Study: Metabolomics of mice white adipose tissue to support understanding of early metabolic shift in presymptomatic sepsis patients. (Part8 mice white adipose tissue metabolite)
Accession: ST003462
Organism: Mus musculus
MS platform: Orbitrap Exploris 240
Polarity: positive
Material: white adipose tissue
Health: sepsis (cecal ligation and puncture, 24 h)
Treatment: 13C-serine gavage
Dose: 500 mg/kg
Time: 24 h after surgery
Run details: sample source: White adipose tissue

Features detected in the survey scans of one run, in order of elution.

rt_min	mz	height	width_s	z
13.05	439.203	1.1e5	4	-
13.05	272.258	8.8e4	21	-
13.05	197.117	8.5e4	18	-
13.05	511.327	8.1e4	9	-
13.05	183.138	8.0e4	97	-
13.05	246.178	7.1e4	35	-
13.06	270.279	1.3e5	10	-
13.06	127.112	8.9e4	110	-
13.07	584.473	2.5e5	7	1
13.07	716.553	8.1e4	9	-
13.07	67.054	8.0e4	14	-
13.07	88.022	7.4e4	28	-
13.11	207.174	7.3e4	5	-
13.13	429.368	7.4e4	6	-
13.14	672.525	1.4e5	9	1
13.14	189.112	9.0e4	5	-
13.16	470.812	8.2e4	6	-
13.17	313.310	7.4e4	53	-
13.17	177.956	7.2e4	38	-
13.19	517.778	9.3e4	70	-
13.19	804.491	8.7e4	6	-
13.19	579.362	7.7e4	7	-
13.19	521.829	7.0e4	14	-
13.20	89.085	8.3e4	151	-
13.20	629.503	8.0e4	7	-
13.20	121.101	8.0e4	48	-
13.22	199.133	7.3e4	15	-
13.22	543.842	7.1e4	9	-
13.23	452.395	2.2e5	7	1
13.24	513.322	1.0e5	71	-
13.24	549.507	7.3e4	17	-
13.25	87.085	2.0e5	4	-
13.25	628.499	2.0e5	9	-
13.26	584.473	2.4e5	10	-
13.27	380.337	8.2e4	12	-
13.27	300.290	7.1e4	40	-
13.28	337.932	7.1e4	13	-
13.29	168.102	8.0e4	22	-
13.30	694.496	9.5e4	82	-
13.30	585.477	9.0e4	9	-
13.30	369.384	7.7e4	30	-
13.31	485.811	6.1e5	3	-
13.31	503.822	3.1e5	3	-
13.31	540.447	2.5e5	10	1
13.31	471.795	1.9e5	7	-
13.31	470.812	1.9e5	3	-
13.31	507.793	1.6e5	7	-
13.31	521.773	1.6e5	4	-
13.31	187.133	7.7e4	28	-
13.32	656.495	8.2e4	9	-
13.34	181.987	8.0e4	11	-
13.34	431.777	7.9e4	9	-
13.35	579.361	7.1e4	6	-
13.36	497.424	9.5e4	9	-
13.36	503.799	8.1e4	78	-
13.36	153.127	7.4e4	9	-
13.37	477.301	9.2e4	39	-
13.37	253.180	7.7e4	85	-
13.38	136.990	8.5e4	89	-
13.38	380.301	7.4e4	11	-
13.38	230.890	7.3e4	11	-
13.39	496.421	2.9e5	11	-
13.39	346.274	1.2e5	5	-
13.40	268.227	7.4e4	17	-
13.41	518.812	7.5e4	11	-
13.42	612.468	9.9e4	14	-
13.44	452.395	2.1e5	12	-
13.44	139.075	7.5e4	36	-
13.45	408.368	1.1e5	15	-
13.45	415.211	7.4e4	51	-
13.46	535.335	9.1e4	30	-
13.47	543.842	7.5e4	18	-
13.47	199.133	7.1e4	7	-
13.50	579.361	7.6e4	5	-
13.51	557.348	1.0e5	32	-
13.52	568.442	1.2e5	14	-
13.53	136.990	7.6e4	7	-
13.53	549.507	7.6e4	14	-
13.53	297.242	7.6e4	30	-
13.53	446.802	7.2e4	43	-
13.54	427.391	2.1e5	7	1
13.54	303.289	1.5e5	12	-
13.57	98.079	8.4e4	51	-
13.57	573.358	7.2e4	9	-
13.58	143.107	7.1e4	5	-
13.59	524.415	1.2e5	14	-
13.59	447.283	7.4e4	5	-
13.59	570.457	7.3e4	27	-
13.59	521.829	7.2e4	5	-
13.62	703.214	1.1e5	13	1
13.62	518.812	7.1e4	34	-
13.65	702.214	1.6e5	13	-
13.65	716.552	7.9e4	7	-
13.67	513.322	1.0e5	16	-
13.67	114.055	7.1e4	9	-
13.68	716.437	7.5e4	18	-
13.69	587.868	8.0e4	34	-
13.69	551.345	7.8e4	15	-
13.70	480.390	9.3e4	7	-
13.71	366.373	2.4e5	32	-
13.71	423.275	7.2e4	17	-
13.73	672.525	1.2e5	7	-
13.73	600.698	8.8e4	284	-
13.73	511.328	7.6e4	9	-
13.73	402.358	7.2e4	7	-
13.74	557.348	9.0e4	45	-
13.74	206.988	7.6e4	32	-
13.74	524.371	7.1e4	7	-
13.74	257.247	7.1e4	30	-
13.75	103.050	7.2e4	29	-
13.76	357.300	1.2e5	10	-
13.76	629.503	8.1e4	5	-
13.78	379.282	1.5e5	9	-
13.78	85.101	7.4e4	35	-
13.78	512.416	7.3e4	47	-
13.79	340.394	1.2e5	20	-
13.79	380.301	7.3e4	19	-
13.80	628.499	1.8e5	7	-
13.80	265.253	7.6e4	12	-
13.80	543.842	7.3e4	9	-
13.81	811.604	8.1e4	23	-
13.81	380.337	7.5e4	36	-
13.82	367.377	8.2e4	7	-
13.82	528.767	7.8e4	63	-
13.84	584.473	2.5e5	7	1
13.84	513.321	8.9e4	8	-
13.86	719.703	8.0e4	12	-
13.86	213.185	7.7e4	39	-
13.87	135.117	8.0e4	45	-
13.89	543.842	9.4e4	57	-
13.89	631.392	7.6e4	7	-
13.89	152.969	7.4e4	22	-
13.89	89.964	7.2e4	43	-
13.91	158.962	8.3e4	27	-
13.91	609.881	8.1e4	11	-
13.92	540.447	2.6e5	8	1
13.92	477.301	7.7e4	17	-
13.93	308.295	1.1e5	7	-
13.94	172.170	8.0e4	25	-
13.94	347.125	7.2e4	27	-
13.95	199.126	7.4e4	29	-
13.96	103.050	7.7e4	32	-
13.96	187.133	7.6e4	20	-
13.96	601.375	7.4e4	9	-
13.96	612.468	7.2e4	9	-
13.97	323.916	9.3e4	76	-
13.98	496.421	2.9e5	9	1
13.98	215.126	7.3e4	28	-
14.00	87.085	1.0e5	11	-
14.02	453.398	8.3e4	6	-
14.02	415.211	7.2e4	8	-
14.03	470.811	7.7e4	17	-
14.04	632.277	2.5e5	50	1
14.04	230.183	7.1e4	30	-
14.05	452.395	2.9e5	8	-
14.05	469.295	7.8e4	18	-
14.06	320.316	8.4e4	6	-
14.06	331.889	7.1e4	43	-
14.07	655.262	1.5e5	47	-
14.08	303.289	2.8e5	7	-
14.08	408.368	2.1e5	7	-
14.08	391.342	9.8e4	7	-
14.08	518.369	9.3e4	11	-
14.08	135.102	7.5e4	23	-
14.08	88.022	7.2e4	39	-
14.09	568.442	8.0e4	10	-
14.10	649.303	3.3e5	47	-
14.12	347.316	1.6e5	8	-
14.12	365.303	7.7e4	10	-
14.13	565.855	7.8e4	53	-
14.13	168.102	7.8e4	11	-
14.13	315.253	7.3e4	11	-
14.14	654.259	5.6e5	51	-
14.14	670.233	2.2e5	49	-
14.14	379.282	1.1e5	12	-
14.14	357.300	8.6e4	10	-
14.15	364.342	1.9e5	7	-
14.15	650.307	1.0e5	52	-
14.16	297.279	2.2e5	8	-
14.16	197.117	7.6e4	21	-
14.18	549.507	7.5e4	24	-
14.18	185.154	7.5e4	13	-
14.19	337.271	1.0e5	18	-
14.19	671.236	8.7e4	31	-
14.19	524.416	7.4e4	7	-
14.20	369.384	7.2e4	6	-
14.20	207.138	7.1e4	12	-
14.22	103.075	7.8e4	72	-
14.24	313.310	8.7e4	38	-
14.24	469.295	8.1e4	11	-
14.24	554.410	8.0e4	24	-
14.24	579.361	7.5e4	41	-
14.24	199.133	7.2e4	16	-
14.25	595.372	7.1e4	7	-
14.26	350.326	7.2e4	16	-
14.27	631.392	8.3e4	35	-
14.29	87.085	2.0e5	4	-
14.31	177.956	7.4e4	22	-
14.32	348.311	7.4e4	24	-
14.33	88.022	7.7e4	18	-
